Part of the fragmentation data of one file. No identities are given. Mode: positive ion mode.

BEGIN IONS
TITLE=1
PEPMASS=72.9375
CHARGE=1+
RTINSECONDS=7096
72.9372 999
55.9347 726
45.0343 165
41.0392 108
43.0179 43
56.9645 34
41.0258 26
44.0498 25
44.0134 23
58.0396 21
70.0659 16
44.3763 13
42.0346 11
55.9696 7
END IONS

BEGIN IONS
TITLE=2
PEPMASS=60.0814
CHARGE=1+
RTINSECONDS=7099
44.0500 999
45.0579 388
60.0817 203
43.0185 60
43.0286 30
41.0397 26
44.9800 12
END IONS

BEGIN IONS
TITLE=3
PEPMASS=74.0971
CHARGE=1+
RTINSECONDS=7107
46.0654 999
44.0500 344
74.0965 210
45.0575 53
56.9355 16
END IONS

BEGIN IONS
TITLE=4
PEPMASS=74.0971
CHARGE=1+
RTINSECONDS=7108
46.0655 999
44.0500 388
74.0966 207
45.0576 45
42.0341 13
END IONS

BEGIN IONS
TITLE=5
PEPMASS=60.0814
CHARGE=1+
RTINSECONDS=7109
44.0503 999
45.0577 580
60.0812 155
43.0187 65
44.0116 17
44.0820 15
END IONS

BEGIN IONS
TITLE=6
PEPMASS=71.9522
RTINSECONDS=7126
71.9518 999
56.0499 273
44.0502 258
55.9575 255
42.0346 240
70.0655 96
53.9388 92
57.0562 66
55.9336 24
40.1249 21
40.1430 19
41.2405 19
40.0011 9
END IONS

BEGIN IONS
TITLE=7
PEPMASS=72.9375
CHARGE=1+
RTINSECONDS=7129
72.9372 999
55.9346 560
45.0336 107
46.0662 44
43.0177 40
43.9535 39
58.0660 26
44.9967 21
42.0342 20
55.0549 19
55.9631 12
41.0376 7
END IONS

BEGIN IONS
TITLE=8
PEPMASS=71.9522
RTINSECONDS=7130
71.9517 999
70.0651 237
55.9347 235
55.9575 190
42.0339 139
44.0505 80
56.0496 59
57.0578 50
56.9657 25
END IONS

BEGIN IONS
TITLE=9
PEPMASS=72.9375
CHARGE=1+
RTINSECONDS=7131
72.9373 999
55.9348 639
45.0343 121
55.0540 38
44.0498 33
44.9987 31
42.0331 15
43.0175 14
56.0818 8
END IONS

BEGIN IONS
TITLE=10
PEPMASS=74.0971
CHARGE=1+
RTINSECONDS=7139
46.0655 999
44.0501 501
74.0968 249
45.0577 54
END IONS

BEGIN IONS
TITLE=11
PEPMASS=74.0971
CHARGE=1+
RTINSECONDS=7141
46.0657 999
44.0500 319
74.0967 136
45.0573 26
43.0429 11
END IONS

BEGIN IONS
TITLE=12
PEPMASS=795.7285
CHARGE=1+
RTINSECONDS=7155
522.4594 999
496.4430 849
578.5217 665
550.4902 497
495.4406 453
521.4558 449
524.4754 253
795.7244 238
549.4871 229
577.5177 212
523.4682 182
497.4460 65
551.4950 59
579.5237 58
57.0699 34
71.0860 26
95.0852 24
81.0695 21
85.1008 20
552.5069 19
83.0853 19
265.2531 19
END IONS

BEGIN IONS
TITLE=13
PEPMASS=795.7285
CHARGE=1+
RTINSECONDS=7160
522.4594 999
496.4429 826
578.5214 656
521.4557 494
495.4392 459
550.4899 421
524.4743 248
795.7238 231
577.5176 228
549.4846 185
523.4672 164
497.4459 72
579.5253 57
551.4970 54
552.5051 41
57.0701 38
95.0853 33
109.1013 26
69.0694 23
71.0854 21
183.1742 19
265.2508 18
END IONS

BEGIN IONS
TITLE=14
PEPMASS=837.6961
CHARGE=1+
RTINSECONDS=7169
837.6931 999
60.0810 143
521.4565 37
225.2226 15
577.5208 15
495.4325 14
59.0612 14
61.0781 10
555.4239 10
670.0396 9
399.1557 8
86.0572 8
557.5075 6
551.4412 6
265.2473 6
597.4684 6
523.4678 5
284.1248 5
551.4979 5
END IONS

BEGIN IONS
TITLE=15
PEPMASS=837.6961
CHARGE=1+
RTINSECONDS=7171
837.6920 999
60.0811 117
521.4634 29
555.4391 16
495.4353 16
59.0611 14
61.0838 12
61.0397 11
549.4965 11
523.4675 11
225.8783 10
583.4591 9
655.5577 8
745.9984 8
533.4478 8
564.5007 7
835.2205 7
631.2372 7
637.5129 7
806.3660 6
577.5132 6
648.0758 5
END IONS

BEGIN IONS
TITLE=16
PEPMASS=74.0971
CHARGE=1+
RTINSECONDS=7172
46.0655 999
44.0499 297
74.0968 196
45.0577 67
END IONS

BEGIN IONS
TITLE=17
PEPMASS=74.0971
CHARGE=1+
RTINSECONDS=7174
46.0652 999
44.0501 442
74.0964 233
45.0575 54
57.0701 12
END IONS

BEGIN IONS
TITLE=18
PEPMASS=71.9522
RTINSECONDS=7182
71.9518 999
44.0501 459
55.9582 312
42.0341 222
55.9339 117
57.0585 53
56.0511 27
END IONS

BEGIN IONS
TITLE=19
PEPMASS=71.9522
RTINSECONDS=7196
71.9523 999
55.9573 286
44.0504 216
42.0338 168
57.0570 88
56.1503 38
43.0539 18
56.0503 18
55.9329 13
44.0734 8
END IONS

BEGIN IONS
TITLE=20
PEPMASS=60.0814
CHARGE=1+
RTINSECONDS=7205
44.0499 999
45.0580 634
43.0181 102
60.0806 94
42.0342 38
44.0219 14
END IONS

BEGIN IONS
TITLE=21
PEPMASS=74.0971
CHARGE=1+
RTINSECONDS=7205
46.0657 999
44.0501 332
74.0964 276
45.0578 31
56.9350 20
44.0210 12
END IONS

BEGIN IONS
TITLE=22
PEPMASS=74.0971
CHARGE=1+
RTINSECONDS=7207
46.0656 999
44.0500 311
74.0967 260
45.0577 61
41.9586 16
END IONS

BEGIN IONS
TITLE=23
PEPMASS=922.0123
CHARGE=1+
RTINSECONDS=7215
922.0094 999
46.0654 354
624.5076 32
904.7399 24
599.4970 15
626.5244 14
623.5024 14
287.2368 12
598.4920 11
625.5184 11
289.2529 9
597.4852 9
60.0810 8
789.9864 8
905.7487 7
600.4998 6
371.2904 5
END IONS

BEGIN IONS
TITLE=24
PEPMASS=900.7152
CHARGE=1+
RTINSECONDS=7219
900.7131 999
46.0655 399
47.0693 28
74.0971 18
598.4898 9
620.4841 9
622.4994 7
83.0847 6
END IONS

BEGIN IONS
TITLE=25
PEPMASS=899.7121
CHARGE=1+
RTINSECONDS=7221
899.7081 999
46.0655 733
47.0677 21
643.4648 12
END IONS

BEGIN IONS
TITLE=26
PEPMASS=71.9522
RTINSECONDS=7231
71.9518 999
55.9567 254
56.0491 215
42.0338 190
44.0498 121
57.0582 114
44.0139 90
55.9342 74
55.0529 19
57.0890 6
END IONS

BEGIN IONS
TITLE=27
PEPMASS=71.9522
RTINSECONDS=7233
71.9519 999
42.0342 224
57.0557 82
44.0494 77
56.0490 51
55.9565 47
70.0658 21
55.0528 20
55.9342 19
57.4734 14
40.2615 14
40.0345 13
43.1126 11
END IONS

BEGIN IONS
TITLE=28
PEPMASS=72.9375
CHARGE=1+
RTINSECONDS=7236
72.9369 999
55.9346 954
45.0339 141
43.0176 64
42.0337 56
45.0163 44
70.0660 30
44.0127 25
57.5846 10
END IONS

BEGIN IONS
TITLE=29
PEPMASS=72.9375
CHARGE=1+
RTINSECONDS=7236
72.9367 999
55.9348 655
45.0338 144
44.0137 28
41.0391 26
43.0170 10
END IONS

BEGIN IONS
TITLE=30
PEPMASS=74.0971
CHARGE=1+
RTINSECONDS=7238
46.0657 999
44.0502 549
74.0969 275
45.0580 33
42.0339 22
41.9594 19
45.0345 14
END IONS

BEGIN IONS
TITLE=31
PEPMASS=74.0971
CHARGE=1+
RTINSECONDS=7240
46.0657 999
44.0500 356
74.0968 125
45.0579 62
42.0346 15
END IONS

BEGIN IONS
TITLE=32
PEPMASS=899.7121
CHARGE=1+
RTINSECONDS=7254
899.7078 999
46.0655 824
47.0688 39
135.1159 9
END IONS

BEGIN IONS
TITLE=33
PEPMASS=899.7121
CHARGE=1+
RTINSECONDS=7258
46.0655 999
899.7069 750
47.0688 53
74.0960 19
END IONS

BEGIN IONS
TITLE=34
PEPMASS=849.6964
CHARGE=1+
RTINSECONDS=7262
849.6929 999
46.0656 769
47.0684 40
545.4529 18
57.0708 13
593.4491 9
186.2220 9
523.4702 8
571.4752 8
END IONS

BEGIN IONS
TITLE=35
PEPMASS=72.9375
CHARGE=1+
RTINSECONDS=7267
72.9367 999
55.9344 794
45.0344 315
43.0182 120
44.0495 59
41.0386 40
42.0347 38
56.2023 21
55.9999 21
56.9630 16
53.9387 14
END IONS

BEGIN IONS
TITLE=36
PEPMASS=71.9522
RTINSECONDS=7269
71.9518 999
44.0499 244
42.0343 228
55.9574 184
55.9344 176
56.0491 93
43.9524 80
40.5779 15
40.1249 14
40.2066 13
42.0552 7
42.0642 6
56.0715 6
END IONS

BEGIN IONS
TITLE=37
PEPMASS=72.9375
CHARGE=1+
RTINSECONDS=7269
72.9371 999
55.9348 938
42.0347 122
45.0333 48
43.0533 46
55.0540 40
57.0581 39
44.0492 34
41.0390 28
58.0525 28
43.0369 17
55.9615 13
44.0137 11
END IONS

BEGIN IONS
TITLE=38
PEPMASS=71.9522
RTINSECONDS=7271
71.9518 999
44.0497 397
42.0341 365
56.0488 132
55.9337 112
55.9578 83
41.0375 45
41.4013 14
END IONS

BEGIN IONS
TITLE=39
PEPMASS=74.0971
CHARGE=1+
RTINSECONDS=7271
46.0654 999
44.0501 284
74.0966 230
45.0576 35
56.0504 12
END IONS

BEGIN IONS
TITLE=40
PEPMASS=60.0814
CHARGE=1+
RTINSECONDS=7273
44.0500 999
45.0577 405
60.0812 206
43.0178 151
44.0126 33
44.0249 29
42.0325 10
END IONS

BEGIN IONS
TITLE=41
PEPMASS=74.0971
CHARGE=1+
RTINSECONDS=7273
46.0655 999
44.0501 532
74.0966 254
45.0576 46
58.0639 13
56.9348 10
45.0318 10
END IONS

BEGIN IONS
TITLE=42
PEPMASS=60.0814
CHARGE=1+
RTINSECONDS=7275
44.0498 999
45.0578 293
60.0815 172
43.0185 84
END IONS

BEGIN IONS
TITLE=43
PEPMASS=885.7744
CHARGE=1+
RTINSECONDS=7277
885.7696 999
46.0650 240
60.0820 91
601.5219 61
85.0987 48
122.1031 40
563.0496 37
531.3923 29
704.0367 29
867.8369 29
624.5148 27
598.4855 22
827.7076 19
268.0858 19
562.4777 19
361.0538 18
342.1816 17
491.3691 17
613.4778 14
627.5323 14
795.8450 13
236.2307 13
END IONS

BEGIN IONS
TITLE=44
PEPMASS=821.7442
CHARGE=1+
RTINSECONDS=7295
522.4594 999
550.4901 550
521.4557 498
548.4753 420
549.4854 278
821.7405 275
604.5366 246
576.5063 233
547.4707 167
578.5207 125
603.5336 93
575.5024 83
523.4619 74
577.5151 74
551.4933 52
804.7122 35
69.0699 21
605.5378 21
57.0705 17
579.5283 15
266.2563 13
95.0849 12
END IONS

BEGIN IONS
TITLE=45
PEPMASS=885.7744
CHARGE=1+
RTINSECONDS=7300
885.7717 999
46.0655 93
81.0705 63
536.7996 48
562.4846 40
587.4794 37
574.4854 33
283.9933 30
121.0982 30
597.4784 28
80.9464 26
335.2594 24
270.2230 24
441.0021 22
589.5005 21
551.4803 20
549.4714 19
299.1986 17
726.9517 17
703.6553 17
577.5056 15
524.4456 11
END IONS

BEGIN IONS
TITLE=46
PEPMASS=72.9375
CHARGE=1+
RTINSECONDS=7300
72.9370 999
55.9347 780
45.0341 175
42.0332 43
58.0409 42
70.0635 36
41.0383 25
63.0267 13
45.0553 8
END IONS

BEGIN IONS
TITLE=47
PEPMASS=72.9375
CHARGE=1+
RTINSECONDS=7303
72.9375 999
55.9347 678
45.0336 186
41.0382 58
43.0377 32
54.9473 27
43.0182 24
70.0625 21
56.0873 11
44.0501 7
END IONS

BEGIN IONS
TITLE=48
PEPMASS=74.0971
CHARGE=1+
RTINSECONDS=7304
46.0657 999
44.0501 416
74.0966 195
45.0576 54
41.9588 25
END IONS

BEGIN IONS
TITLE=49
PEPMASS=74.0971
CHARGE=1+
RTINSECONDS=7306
46.0655 999
44.0501 336
74.0966 198
45.0577 31
57.9343 17
END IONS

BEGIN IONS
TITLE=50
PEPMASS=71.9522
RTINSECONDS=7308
71.9519 999
44.0496 290
42.0334 120
56.0481 47
55.9341 37
55.9568 35
40.3235 27
42.0758 23
44.0124 9
44.0703 8
55.9727 6
END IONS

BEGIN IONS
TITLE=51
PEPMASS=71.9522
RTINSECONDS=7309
71.9520 999
42.0339 114
55.9565 88
44.0500 69
53.9388 37
70.0634 17
END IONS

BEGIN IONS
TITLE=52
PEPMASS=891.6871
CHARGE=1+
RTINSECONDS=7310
891.6859 999
88.1096 29
364.8576 12
89.0718 10
619.5291 9
592.4801 8
760.6489 8
817.7064 8
590.5786 8
347.3202 7
333.1405 7
847.7045 6
133.0591 5
END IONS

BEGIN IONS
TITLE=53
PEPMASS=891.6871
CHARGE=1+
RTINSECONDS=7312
891.6840 999
88.1116 16
46.0646 15
261.2147 13
89.1142 10
608.3277 7
264.0286 6
587.4514 6
673.7956 5
END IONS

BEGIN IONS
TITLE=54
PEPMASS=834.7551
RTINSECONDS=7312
834.7516 999
521.4509 107
560.4702 91
184.0749 89
577.5102 63
575.4945 58
126.9466 54
71.0867 51
538.4779 51
263.2266 45
623.2220 39
338.2711 34
579.3471 33
537.4607 31
573.4710 31
479.1125 29
565.2659 27
173.1300 26
285.7440 24
548.4727 23
563.4927 23
603.6304 22
END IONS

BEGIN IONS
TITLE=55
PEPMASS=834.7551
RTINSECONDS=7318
834.7521 999
576.5051 158
157.0863 129
243.2094 93
86.0590 81
577.5070 73
313.2703 72
539.4846 71
223.2036 67
184.0753 60
530.4653 59
817.7056 49
767.1266 46
547.4703 45
785.1020 43
688.2039 43
111.1137 43
207.9892 42
573.4830 41
260.1596 41
231.0738 39
534.1595 38
END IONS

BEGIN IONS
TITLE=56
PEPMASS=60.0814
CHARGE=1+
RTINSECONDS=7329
44.0499 999
45.0581 519
60.0812 382
43.0178 44
45.0224 29
END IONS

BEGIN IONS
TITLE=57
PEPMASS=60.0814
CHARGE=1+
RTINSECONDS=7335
44.0499 999
45.0583 300
60.0797 85
43.0181 63
43.0292 38
43.0552 13
44.0810 10
END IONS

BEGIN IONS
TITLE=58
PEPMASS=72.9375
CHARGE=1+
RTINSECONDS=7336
72.9372 999
55.9346 604
44.0494 136
45.0329 86
43.0189 82
44.9980 46
41.0379 8
42.0326 7
END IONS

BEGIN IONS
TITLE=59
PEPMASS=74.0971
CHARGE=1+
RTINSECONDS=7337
46.0655 999
44.0503 436
74.0964 205
45.0575 33
42.0347 18
56.9356 18
END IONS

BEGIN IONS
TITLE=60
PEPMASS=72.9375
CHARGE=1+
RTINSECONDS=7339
55.9345 999
72.9369 935
43.0179 125
45.0341 118
58.0588 35
44.0486 23
56.0491 17
END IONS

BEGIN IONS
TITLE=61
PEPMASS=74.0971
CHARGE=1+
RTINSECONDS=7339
46.0654 999
44.0500 276
74.0965 176
45.0576 44
42.0336 12
END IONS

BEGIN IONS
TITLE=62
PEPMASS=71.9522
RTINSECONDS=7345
71.9517 999
44.0498 249
57.0579 226
55.9570 223
56.0499 158
55.9346 125
55.0550 53
55.9900 5
END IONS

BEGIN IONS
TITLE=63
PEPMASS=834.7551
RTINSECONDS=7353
834.7501 999
184.0737 63
46.0662 54
91.0528 52
792.7750 46
537.4715 44
561.4939 27
575.4959 27
541.1578 26
627.5431 23
523.4666 22
758.9771 21
771.1365 21
415.3521 20
261.2179 19
772.9656 19
785.1135 15
548.4795 15
609.5343 14
248.0630 14
292.7903 12
720.7098 11
END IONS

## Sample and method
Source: Homo sapiens
Instrument: 6545 Q-TOF LC/MS
Sample: dose: 50 uL injection
Study: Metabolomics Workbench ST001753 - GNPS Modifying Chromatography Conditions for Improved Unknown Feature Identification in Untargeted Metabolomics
